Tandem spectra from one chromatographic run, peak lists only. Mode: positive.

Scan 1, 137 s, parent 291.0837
68.101[0.115];97.992[0.107];102.063[0.139];105.071[0.162];107.083[0.088];109.052[0.109];110.042[0.130];118.087[0.139];136.025[0.122];136.062[1.000];137.063[0.147];144.002[0.124];151.152[0.158];152.057[0.630];172.993[0.088];178.952[0.100];188.085[0.126];189.041[0.094];202.005[0.079];204.994[0.081];205.019[0.092];209.012[0.088];220.086[0.154];222.944[0.079];223.033[0.160];230.915[0.111];232.931[0.143];243.053[0.090];244.163[0.094];250.940[0.098];250.984[0.092];270.924[0.137];276.158[0.141];279.079[0.100];279.159[0.085];284.998[0.098]

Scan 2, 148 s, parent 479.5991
84.068[0.039];87.054[0.040];112.068[0.037];131.082[0.041];134.998[0.037];135.014[0.034];136.061[1.000];137.064[0.104];152.057[0.115];153.061[0.065];161.064[0.042];189.122[0.037];209.089[0.036];209.126[0.034];214.068[0.048];216.087[0.172];217.092[0.055];223.065[0.038];261.159[0.045];309.209[0.051];311.106[0.033];323.026[0.036];328.116[0.037];332.074[0.096];334.083[0.056];343.921[0.043];348.082[0.059];356.651[0.038];358.004[0.035];380.185[0.049];391.144[0.046];406.491[0.036];426.070[0.034];444.176[0.036];463.724[0.036];466.051[0.036]

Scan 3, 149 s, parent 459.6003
98.029[0.098];107.048[0.126];112.051[0.779];116.053[0.096];136.061[1.000];137.045[0.325];152.057[0.455];153.067[0.171];155.080[0.102];163.056[0.118];187.143[0.114];192.079[0.260];200.984[0.104];216.106[0.120];217.090[0.108];226.086[0.130];231.102[0.146];231.147[0.142];232.084[0.114];243.090[0.108];252.985[0.104];253.064[0.108];281.095[0.114];298.984[0.108];300.059[0.114];301.143[0.112];305.248[0.108];309.041[0.110];314.154[0.124];316.052[0.124];345.048[0.098];348.069[0.175];378.153[0.124];392.208[0.118];397.176[0.110];420.986[0.108]

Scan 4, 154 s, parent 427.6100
112.051[1.000];119.037[0.165];136.062[0.842];137.064[0.179];138.049[0.134];145.066[0.183];152.056[0.341];153.057[0.141];161.060[0.132];172.124[0.162];185.096[0.134];189.086[0.125];198.117[0.141];199.150[0.136];201.119[0.172];216.088[0.245];232.082[0.282];242.148[0.214];260.150[0.148];263.132[0.144];284.055[0.127];284.163[0.125];286.136[0.158];289.106[0.219];314.182[0.144];318.097[0.146];327.655[0.151];330.085[0.129];331.133[0.136];332.083[0.205];333.082[0.141];357.704[0.169];364.214[0.127];366.691[0.129];392.720[0.153];408.196[0.238]

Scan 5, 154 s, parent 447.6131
87.954[0.083];97.028[0.086];112.054[0.090];115.085[0.078];126.066[0.140];134.027[0.087];136.062[1.000];137.060[0.076];143.083[0.078];152.057[0.870];153.060[0.121];161.059[0.140];163.031[0.072];168.064[0.083];171.077[0.092];172.111[0.087];173.092[0.080];189.087[0.107];192.077[0.108];200.139[0.076];205.099[0.100];216.087[0.316];217.089[0.090];217.132[0.083];230.106[0.094];268.124[0.091];271.130[0.075];285.159[0.084];286.123[0.088];324.987[0.079];334.113[0.079];350.186[0.075];369.158[0.096];375.221[0.084];396.685[0.075];427.191[0.086]

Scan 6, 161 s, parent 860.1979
120.964[0.115];136.061[1.000];137.062[0.100];138.054[0.100];161.056[0.343];186.080[0.122];192.023[0.113];192.078[0.137];200.989[0.179];203.066[0.111];204.084[0.122];207.074[0.272];225.087[0.224];230.157[0.106];234.094[0.100];245.205[0.128];247.082[0.097];277.047[0.100];278.051[0.130];297.165[0.113];305.053[0.321];318.197[0.104];323.061[0.117];343.206[0.142];367.152[0.108];403.040[0.102];403.098[0.374];482.226[0.111];492.247[0.119];614.301[0.113];628.104[0.113];671.331[0.113];716.157[0.139];796.116[0.104];848.932[0.104];858.166[0.117]

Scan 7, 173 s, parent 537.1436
110.073[0.093];111.075[0.086];120.084[0.083];129.100[0.115];140.103[0.096];160.921[0.068];167.112[0.067];183.146[0.083];188.099[0.077];192.999[0.073];195.088[0.074];197.030[0.069];203.069[0.153];205.018[0.441];206.021[0.172];223.028[0.601];224.035[0.113];235.129[0.075];238.964[0.068];241.039[1.000];242.046[0.116];259.049[0.232];260.053[0.074];264.052[0.068];267.152[0.083];316.190[0.089];325.076[0.170];325.120[0.102];338.096[0.074];371.083[0.779];372.081[0.083];373.076[0.073];389.089[0.153];390.091[0.098];424.267[0.071];463.485[0.091]

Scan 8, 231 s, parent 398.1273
101.075[0.071];105.070[0.059];110.063[0.088];130.069[0.058];141.187[0.067];145.030[0.062];145.078[0.079];146.056[0.058];152.033[0.062];161.012[0.094];165.993[0.071];189.022[0.717];190.026[0.158];207.034[0.627];208.034[0.184];212.066[0.061];222.908[0.063];223.922[0.078];225.044[1.000];226.049[0.095];227.046[0.095];227.075[0.094];228.026[0.060];236.946[0.063];243.053[0.091];247.020[0.057];248.059[0.063];257.109[0.059];266.064[0.086];274.074[0.077];291.107[0.057];301.046[0.059];305.015[0.081];312.163[0.069];327.141[0.066];367.213[0.066]

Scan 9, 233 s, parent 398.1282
94.069[0.048];107.087[0.050];109.032[0.063];115.076[0.048];130.062[0.057];137.045[0.049];144.041[0.048];144.996[0.055];166.984[0.048];176.066[0.048];189.022[0.492];190.027[0.070];195.043[0.058];198.974[0.075];207.033[1.000];208.067[0.061];213.028[0.065];223.005[0.090];225.043[0.871];226.050[0.101];227.074[0.049];228.081[0.073];233.143[0.049];243.058[0.130];248.056[0.164];248.082[0.053];267.068[0.061];268.100[0.085];271.088[0.048];279.215[0.075];291.158[0.055];292.105[0.048];304.179[0.048];323.113[0.070];341.122[0.071];360.140[0.051]

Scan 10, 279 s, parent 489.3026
98.019[0.256];110.972[0.256];127.047[0.283];189.136[0.247];225.110[0.229];230.966[0.188];233.073[0.211];257.191[0.247];273.186[0.323];275.078[0.273];290.148[0.211];301.108[0.224];318.842[0.188];323.216[0.188];338.257[0.197];351.214[0.220];353.228[0.211];354.256[0.179];355.968[0.211];358.252[0.215];379.011[0.238];384.008[0.184];387.201[0.291];393.114[0.184];395.249[0.215];401.326[0.291];413.267[0.247];414.283[0.197];419.160[0.202];431.285[0.197];443.226[0.215];470.291[0.623];470.326[0.188];471.310[0.278];486.298[0.211];489.303[1.000]

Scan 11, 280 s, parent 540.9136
120.083[0.127];142.942[0.155];153.001[0.397];157.079[0.146];164.919[0.150];185.169[0.181];193.124[0.153];202.972[0.117];209.138[0.176];210.068[0.122];249.026[0.134];265.935[0.129];279.155[0.129];317.215[0.136];321.239[0.124];352.803[0.131];352.892[0.124];352.947[1.000];353.951[0.284];354.944[0.784];355.948[0.314];356.926[0.162];377.210[0.124];378.029[0.122];379.036[0.434];380.033[0.202];381.031[0.406];382.035[0.275];383.037[0.167];402.159[0.129];411.194[0.129];455.080[0.136];458.943[0.127];488.519[0.146];504.293[0.143];540.914[0.314]

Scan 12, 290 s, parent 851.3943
120.081[0.110];140.070[0.129];184.072[0.103];195.101[0.077];200.139[0.182];221.019[0.089];229.154[0.112];297.090[0.081];304.772[0.108];318.250[0.148];348.871[0.077];364.753[0.144];416.155[0.089];430.369[0.077];432.165[0.105];435.979[0.084];437.192[1.000];437.254[0.093];438.204[0.191];439.205[0.091];440.207[0.093];454.135[0.089];485.904[0.153];505.231[0.086];510.962[0.084];558.989[0.091];573.210[0.079];622.021[0.077];634.887[0.112];652.843[0.110];689.317[0.098];690.909[0.089];722.170[0.089];740.408[0.105];808.002[0.081];809.012[0.074]

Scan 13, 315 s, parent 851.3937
104.107[0.045];119.087[0.047];135.005[0.063];157.044[0.046];162.075[0.046];167.068[0.059];184.080[0.061];230.091[0.079];234.149[0.053];281.129[0.059];301.050[0.053];331.846[0.050];342.930[0.047];356.231[0.057];372.335[0.052];389.057[0.045];415.201[0.062];437.193[1.000];437.257[0.140];437.288[0.093];437.411[0.075];438.150[0.060];438.199[0.325];439.198[0.080];499.013[0.052];507.105[0.046];525.031[0.056];567.069[0.056];567.930[0.052];600.039[0.059];680.235[0.052];691.181[0.046];744.085[0.056];756.034[0.064];808.006[0.064];809.000[0.051]

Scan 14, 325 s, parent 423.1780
114.089[0.118];129.105[0.096];140.141[0.100];142.939[1.000];144.934[0.074];149.004[0.141];157.071[0.112];160.949[0.080];162.952[0.082];173.059[0.108];203.015[0.082];227.184[0.054];238.178[0.058];251.139[0.096];254.955[0.064];261.188[0.078];264.268[0.116];276.135[0.080];282.203[0.078];285.239[0.141];293.139[0.058];303.178[0.068];311.187[0.100];313.104[0.078];320.940[0.094];320.976[0.088];321.221[0.096];325.206[0.074];327.183[0.086];341.250[0.082];347.180[0.094];397.081[0.080];403.320[0.098];423.179[0.084]

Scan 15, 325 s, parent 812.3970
125.132[0.045];137.131[0.041];153.130[0.041];167.112[0.042];167.140[0.072];211.170[0.045];221.223[0.041];247.270[0.044];263.234[0.090];281.244[0.094];282.244[0.057];292.901[0.047];298.274[0.205];299.279[0.103];303.229[1.000];304.130[0.042];304.229[0.223];316.284[0.047];321.241[0.129];322.027[0.044];396.289[0.070];399.192[0.051];401.198[0.059];417.162[0.450];418.165[0.129];419.166[0.063];435.168[0.080];436.180[0.151];437.191[0.234];438.198[0.064];508.113[0.057];517.055[0.049];537.111[0.054];599.435[0.047];697.382[0.042];698.422[0.045]

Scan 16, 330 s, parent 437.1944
119.089[0.083];129.141[0.095];130.051[0.088];136.083[0.146];137.045[0.080];147.078[0.087];151.110[0.074];153.032[0.087];158.059[0.081];170.210[0.073];184.072[0.069];193.099[0.077];196.085[0.084];213.211[0.088];226.047[0.074];226.128[0.072];229.001[0.097];233.101[0.070];243.257[0.083];247.964[0.077];251.117[0.076];297.161[0.062];299.250[0.091];303.118[0.101];304.109[0.069];307.134[0.079];327.130[0.067];328.235[0.083];333.917[0.069];337.201[0.130];348.370[0.066];362.251[0.079];369.265[0.067];399.274[0.091];409.145[0.073];437.192[1.000]

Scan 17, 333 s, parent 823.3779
125.942[0.063];184.072[0.091];229.157[0.068];256.959[0.059];287.089[0.060];293.129[0.067];312.236[0.075];325.052[0.060];335.218[0.089];337.234[0.089];359.254[0.060];361.219[0.068];380.369[0.057];407.181[0.063];407.275[0.059];408.120[0.063];409.172[0.152];428.734[0.078];437.194[1.000];438.193[0.360];439.192[0.064];439.235[0.066];453.166[0.070];454.199[0.081];494.181[0.059];494.866[0.075];525.241[0.088];640.957[0.059];641.863[0.081];708.275[0.060];710.403[0.073];725.079[0.057];746.299[0.063];757.555[0.059];807.136[0.082];816.981[0.061]

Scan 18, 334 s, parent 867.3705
96.922[0.044];140.068[0.054];157.084[0.049];200.015[0.044];230.112[0.048];247.264[0.064];265.025[0.044];267.113[0.050];277.074[0.077];282.083[0.047];295.167[0.062];325.149[0.083];331.209[0.050];337.230[0.057];341.790[0.052];398.675[0.056];407.141[0.042];437.197[0.132];437.886[0.055];448.789[0.042];449.193[0.047];450.238[0.048];453.168[1.000];454.093[0.046];454.170[0.384];454.835[0.044];455.004[0.051];455.172[0.160];455.810[0.042];462.459[0.047];584.987[0.043];617.296[0.049];659.242[0.057];718.175[0.044];843.411[0.049];863.497[0.051]

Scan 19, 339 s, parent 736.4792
111.094[0.108];163.082[0.113];184.074[0.485];217.065[0.085];287.132[0.079];306.777[0.132];308.982[0.156];310.227[0.072];310.377[0.084];319.223[0.084];319.298[0.113];320.193[0.074];321.029[0.095];321.097[0.129];321.228[0.077];323.268[0.089];323.309[0.092];371.215[0.118];378.164[0.090];415.846[0.072];417.226[0.079];423.076[0.092];426.210[0.082];432.979[0.090];433.206[0.077];434.386[0.084];437.191[1.000];437.251[0.121];437.740[0.082];438.196[0.245];439.205[0.187];453.157[0.105];494.017[0.092];509.058[0.081];549.359[0.089];582.964[0.077]

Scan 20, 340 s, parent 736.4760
97.026[0.083];119.089[0.083];140.143[0.095];167.079[0.065];184.073[0.318];188.989[0.067];240.136[0.081];257.179[0.070];274.157[0.094];284.116[0.060];298.290[0.086];306.280[0.063];318.297[0.129];319.262[0.060];319.296[0.111];320.179[0.072];323.216[0.077];325.285[0.062];349.176[0.073];359.891[0.076];360.343[0.126];367.251[0.069];416.222[0.083];437.196[1.000];438.199[0.167];453.170[0.084];454.288[0.066];462.245[0.079];469.284[0.066];472.122[0.062];480.325[0.108];555.395[0.084];583.099[0.065];598.740[0.070];709.110[0.077];734.632[0.069]

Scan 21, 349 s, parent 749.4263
119.082[0.095];129.056[0.078];133.067[0.071];135.081[0.067];147.067[0.065];149.057[0.058];149.130[0.065];168.073[0.062];170.059[0.079];184.069[0.174];185.074[0.063];195.062[0.072];301.243[0.056];317.201[0.059];333.165[0.076];333.220[0.059];337.100[0.380];337.146[0.069];337.170[0.062];337.243[0.084];339.208[0.060];356.212[0.065];357.053[0.059];357.158[0.076];369.206[0.062];387.279[0.067];391.814[0.066];408.928[0.062];411.134[0.074];437.194[1.000];437.266[0.064];438.196[0.398];438.252[0.066];621.218[0.059];676.016[0.057];694.215[0.066]

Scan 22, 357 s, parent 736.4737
142.025[0.023];184.073[0.257];185.078[0.055];225.080[0.028];241.147[0.022];251.170[0.028];268.271[0.026];282.280[0.057];289.211[0.024];300.262[0.023];300.294[0.057];311.117[0.022];320.227[0.023];321.217[0.027];321.239[0.034];322.275[0.044];325.161[0.028];351.337[0.026];367.308[0.022];389.320[0.022];398.250[0.022];408.201[0.023];416.211[0.025];435.431[0.026];436.041[0.030];437.194[1.000];438.197[0.345];439.118[0.028];439.202[0.043];446.135[0.022];483.340[0.028];503.107[0.025];511.735[0.023];521.144[0.022];531.033[0.022];734.580[0.034]

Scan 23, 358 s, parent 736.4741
124.903[0.048];125.000[0.057];125.125[0.042];184.072[0.384];185.076[0.044];237.090[0.047];240.099[0.042];282.278[0.143];282.333[0.041];284.293[0.044];300.287[0.115];301.291[0.042];303.128[0.044];303.271[0.058];321.136[0.046];321.237[0.141];322.276[0.178];323.230[0.045];324.246[0.043];326.781[0.049];327.231[0.051];329.204[0.046];349.227[0.048];352.986[0.047];354.998[0.047];405.022[0.042];410.936[0.042];424.324[0.042];435.174[0.063];437.194[1.000];438.197[0.411];440.877[0.054];453.170[0.047];479.184[0.052];523.952[0.048];550.609[0.042]

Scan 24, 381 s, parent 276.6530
95.082[0.125];104.112[0.179];107.087[0.119];112.985[0.114];117.075[0.152];119.082[0.141];123.114[0.243];135.078[0.108];135.113[0.193];136.930[0.106];149.023[1.000];161.100[0.119];169.047[0.127];172.954[0.108];173.130[0.121];177.085[0.119];177.130[0.123];178.044[0.146];183.003[0.106];184.072[0.227];185.077[0.100];187.149[0.210];189.079[0.123];189.125[0.106];193.043[0.121];205.096[0.106];211.973[0.110];224.103[0.137];226.023[0.116];228.970[0.112];235.160[0.125];240.102[0.175];241.101[0.102];247.004[0.110];258.040[0.220];261.137[0.110]

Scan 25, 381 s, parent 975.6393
104.107[0.208];105.111[0.103];184.073[0.173];264.301[0.054];265.177[0.066];290.090[0.081];299.317[0.065];334.193[0.082];335.207[0.071];351.214[0.068];395.415[0.084];399.191[0.059];405.270[0.080];416.706[0.062];463.853[0.080];481.305[0.059];482.358[0.110];496.339[1.000];496.401[0.089];497.343[0.446];498.346[0.104];499.328[0.066];499.404[0.072];502.293[0.067];512.189[0.056];518.309[0.063];522.352[0.119];534.216[0.061];560.329[0.080];595.296[0.066];634.171[0.072];654.306[0.061];666.211[0.062];666.514[0.061];703.589[0.068];748.668[0.058]

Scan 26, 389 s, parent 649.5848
109.100[0.027];116.078[0.030];151.018[0.027];157.124[0.037];163.087[0.028];216.088[0.031];249.048[0.026];254.099[0.029];259.239[0.027];282.286[0.032];289.259[0.027];291.162[0.028];306.266[0.033];309.269[0.028];314.306[0.131];324.128[0.029];327.253[0.034];332.763[0.034];333.205[0.027];335.255[0.032];336.287[1.000];337.095[0.030];337.292[0.170];338.295[0.062];349.178[0.030];349.269[0.027];365.143[0.027];367.194[0.029];393.299[0.039];408.249[0.029];424.173[0.027];428.841[0.028];467.203[0.027];509.461[0.049];558.045[0.039];647.338[0.030]

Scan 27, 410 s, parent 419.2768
102.067[0.118];107.085[0.097];113.059[0.110];121.102[0.092];125.007[0.089];138.136[0.105];145.102[0.095];146.983[0.100];147.115[0.166];148.992[0.099];151.086[0.094];153.076[0.082];159.080[0.090];165.035[0.080];166.093[0.089];171.060[0.149];176.039[0.100];184.074[0.143];213.958[0.122];216.147[0.090];222.031[0.099];223.235[0.089];229.004[0.097];260.213[0.079];264.265[0.084];264.310[0.090];284.314[0.102];292.132[0.097];293.134[0.207];298.277[0.126];322.202[0.089];360.336[0.092];372.343[0.105];417.159[0.080];417.346[0.103];419.275[1.000]

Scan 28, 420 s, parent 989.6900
104.107[0.137];151.098[0.113];210.116[0.135];284.129[0.119];290.084[0.085];349.198[0.121];351.273[0.108];375.024[0.071];401.147[0.088];409.330[0.085];422.230[0.121];467.323[0.100];510.288[0.075];524.372[1.000];525.373[0.212];526.375[0.106];526.448[0.085];546.345[0.185];547.365[0.088];554.847[0.094];561.412[0.075];605.299[0.092];639.211[0.110];648.615[0.117];649.636[0.085];694.204[0.087];703.560[0.077];720.568[0.088];725.560[0.087];726.540[0.083];727.553[0.077];809.452[0.077];823.014[0.138];851.436[0.088];857.427[0.085];887.510[0.073]

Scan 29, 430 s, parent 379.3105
93.069[0.049];97.990[0.056];121.067[0.053];121.098[0.063];125.000[0.066];127.087[0.068];133.090[0.063];139.112[0.057];149.116[0.056];169.073[0.083];170.080[0.050];171.121[0.049];177.167[0.091];182.084[0.067];184.083[0.067];190.092[0.056];194.130[0.054];203.142[0.048];210.814[0.053];241.849[0.048];256.042[0.045];259.995[0.054];262.266[0.042];267.188[0.053];285.280[0.059];294.321[0.045];297.141[0.044];309.104[0.070];321.083[0.063];321.254[0.087];332.190[0.077];338.162[0.044];355.215[0.069];377.361[0.047];377.411[0.053];379.311[1.000]

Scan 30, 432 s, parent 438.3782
83.928[0.120];113.137[0.093];115.080[0.068];120.076[0.076];133.085[1.000];134.088[0.185];140.063[0.109];140.145[0.102];151.095[0.070];152.158[0.091];155.009[0.146];165.034[0.062];171.116[0.067];177.106[0.096];193.201[0.067];195.176[0.068];199.052[0.146];199.111[0.081];219.173[0.117];230.145[0.112];239.150[0.217];240.074[0.068];240.150[0.151];260.119[0.079];264.103[0.061];281.168[0.071];293.244[0.078];295.191[0.062];296.298[0.120];311.232[0.079];350.190[0.071];357.259[0.062];366.383[0.062];367.373[0.078];377.164[0.067];424.324[0.065]

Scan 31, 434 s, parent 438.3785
89.057[0.099];105.071[0.081];109.071[0.093];112.119[0.066];114.089[0.070];121.069[0.095];123.121[0.083];125.082[0.098];133.085[1.000];134.091[0.081];135.095[0.070];140.147[0.069];148.117[0.074];151.095[0.134];171.100[0.086];177.114[0.069];177.146[0.082];179.072[0.090];195.125[0.122];217.088[0.069];224.100[0.070];228.961[0.067];239.148[0.065];241.166[0.082];276.045[0.069];284.290[0.074];287.948[0.078];314.199[0.075];316.281[0.077];321.093[0.073];324.296[0.070];343.331[0.110];365.322[0.077];397.239[0.077];409.169[0.078];423.428[0.074]

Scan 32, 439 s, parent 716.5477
133.086[0.176];135.104[0.118];154.089[0.112];163.069[0.098];177.114[0.169];184.075[1.000];199.094[0.097];202.002[0.101];221.137[0.118];264.281[0.083];282.276[0.094];283.101[0.083];298.355[0.089];306.287[0.094];336.278[0.092];363.251[0.097];370.921[0.091];372.308[0.100];374.778[0.088];377.168[0.100];381.368[0.100];388.889[0.083];393.240[0.086];406.708[0.085];407.297[0.082];423.330[0.089];465.365[0.089];495.330[0.097];533.642[0.082];554.482[0.082];574.486[0.095];575.496[0.186];578.528[0.100];586.579[0.088];635.458[0.103];714.543[0.115]

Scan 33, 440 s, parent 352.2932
69.878[0.122];101.077[0.101];107.089[0.086];125.002[0.084];125.086[0.104];139.114[0.086];145.099[0.104];149.125[0.086];151.100[0.091];152.872[0.117];161.085[0.082];161.134[0.084];175.162[0.089];179.144[0.091];184.073[1.000];185.077[0.283];189.166[0.079];195.134[0.092];200.153[0.104];237.216[0.079];245.199[0.081];256.266[0.094];262.247[0.159];263.236[0.104];263.936[0.112];264.268[0.413];265.267[0.151];272.300[0.084];291.189[0.087];294.130[0.121];295.177[0.131];309.125[0.079];309.234[0.102];335.178[0.092];335.261[0.104];335.298[0.102]

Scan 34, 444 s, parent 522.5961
122.935[0.114];125.000[0.094];132.083[0.086];133.092[0.124];137.047[0.108];137.131[0.162];140.136[0.118];155.008[0.106];166.121[0.088];170.134[0.098];184.070[0.352];185.077[0.102];210.188[0.100];219.173[0.122];242.053[0.098];265.170[0.122];270.152[0.124];270.322[0.240];272.293[0.086];293.224[0.128];322.312[0.116];334.240[0.126];341.294[0.100];350.257[0.106];365.364[0.114];372.261[0.090];376.997[0.136];384.366[0.090];391.153[0.100];408.280[0.092];425.396[0.096];433.243[0.086];443.205[0.096];462.881[0.194];504.507[0.140];522.595[1.000]

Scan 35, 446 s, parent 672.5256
111.121[0.076];126.056[0.055];131.068[0.064];133.086[1.000];134.089[0.052];141.161[0.050];146.840[0.063];146.975[0.054];177.112[0.369];178.113[0.087];179.133[0.055];184.072[0.328];186.080[0.065];217.103[0.052];219.123[0.053];221.142[0.124];222.188[0.052];241.292[0.058];265.163[0.102];269.245[0.054];278.883[0.054];309.219[0.060];361.280[0.069];371.223[0.087];379.786[0.054];403.319[0.057];415.251[0.054];459.283[0.216];459.366[0.054];460.290[0.072];461.258[0.053];489.359[0.055];489.402[0.061];535.479[0.062];613.334[0.082];672.516[0.054]

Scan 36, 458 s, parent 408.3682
49.005[0.322];107.071[0.229];129.134[0.263];133.085[1.000];134.069[0.195];134.092[0.288];142.082[0.174];149.022[0.199];151.098[0.284];152.102[0.229];153.084[0.254];156.999[0.220];163.145[0.170];177.117[0.280];181.030[0.203];181.179[0.250];182.078[0.237];184.074[0.750];185.072[0.174];195.123[0.436];199.148[0.199];250.124[0.254];251.079[0.170];254.283[0.208];255.073[0.212];264.272[0.186];271.101[0.178];282.163[0.229];311.184[0.212];323.173[0.216];333.347[0.170];339.215[0.191];357.218[0.208];375.271[0.174];382.351[0.212];394.349[0.195]

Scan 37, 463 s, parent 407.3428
105.069[0.033];106.075[0.023];111.094[0.026];121.100[0.026];124.113[0.021];159.113[0.023];163.014[0.025];174.098[0.024];175.955[0.021];182.101[0.021];184.074[0.110];185.080[0.022];192.034[0.020];195.093[0.017];197.222[0.023];205.127[0.031];206.185[0.021];226.077[0.025];241.969[0.029];250.260[0.027];262.246[0.023];275.244[0.018];315.275[0.018];321.225[0.026];322.177[0.021];327.238[0.027];331.224[0.026];338.341[0.027];339.233[0.025];348.225[0.017];349.209[0.024];387.373[0.017];399.866[0.019];401.270[0.023];405.350[0.021];407.342[1.000]

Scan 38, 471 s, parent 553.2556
104.109[0.071];108.089[0.084];112.047[0.070];119.086[0.143];121.096[0.070];121.111[0.077];133.091[0.111];147.122[0.102];149.082[0.070];151.096[0.084];152.055[0.085];196.171[0.081];199.108[0.079];215.005[0.071];216.989[0.081];223.063[0.072];255.104[0.080];266.100[0.075];267.227[0.089];270.279[0.083];271.319[0.088];272.297[0.070];325.227[0.079];347.298[0.083];392.310[0.068];410.380[0.079];411.371[0.126];413.304[0.068];413.385[0.081];437.204[0.077];450.491[0.075];535.457[0.071];536.345[0.080];551.413[0.092];551.593[0.086];553.253[1.000]

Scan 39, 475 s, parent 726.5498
133.085[0.190];135.111[0.129];164.035[0.117];175.095[0.178];177.074[0.119];177.112[0.215];178.169[0.129];184.073[1.000];185.072[0.127];187.168[0.129];188.115[0.139];197.122[0.133];204.178[0.129];215.134[0.139];215.166[0.119];264.265[0.133];269.219[0.174];299.299[0.168];331.274[0.133];337.272[0.425];338.283[0.186];343.324[0.123];355.189[0.115];361.278[0.137];397.272[0.239];410.356[0.117];542.488[0.241];555.287[0.135];585.527[0.538];586.527[0.219];587.517[0.145];587.581[0.119];659.290[0.305];666.485[0.139];667.492[0.155];668.484[0.155]

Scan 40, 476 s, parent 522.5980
95.080[0.038];98.996[0.044];135.951[0.043];142.029[0.042];155.009[0.044];182.189[0.037];184.077[0.044];187.119[0.048];193.157[0.045];196.107[0.039];220.092[0.037];253.282[0.037];264.214[0.056];270.316[0.039];284.287[0.050];286.301[0.047];333.281[0.061];348.360[0.038];348.395[0.038];349.358[0.048];349.413[0.039];352.370[0.042];366.372[0.058];367.392[0.039];383.381[0.039];389.191[0.041];423.306[0.038];425.399[0.086];426.401[0.072];434.445[0.038];436.207[0.038];455.021[0.042];455.950[0.043];474.415[0.053];477.827[0.046];522.596[1.000]

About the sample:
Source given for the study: Pseudomonas aeruginosa group
Instrument: maXis
Study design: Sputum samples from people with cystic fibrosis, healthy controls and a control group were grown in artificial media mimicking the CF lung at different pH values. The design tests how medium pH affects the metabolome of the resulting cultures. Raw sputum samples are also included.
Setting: pH 6
Health: cystic fibrosis
Material: sputum culture in artificial CF medium
Dataset: WinCF pH Experiments
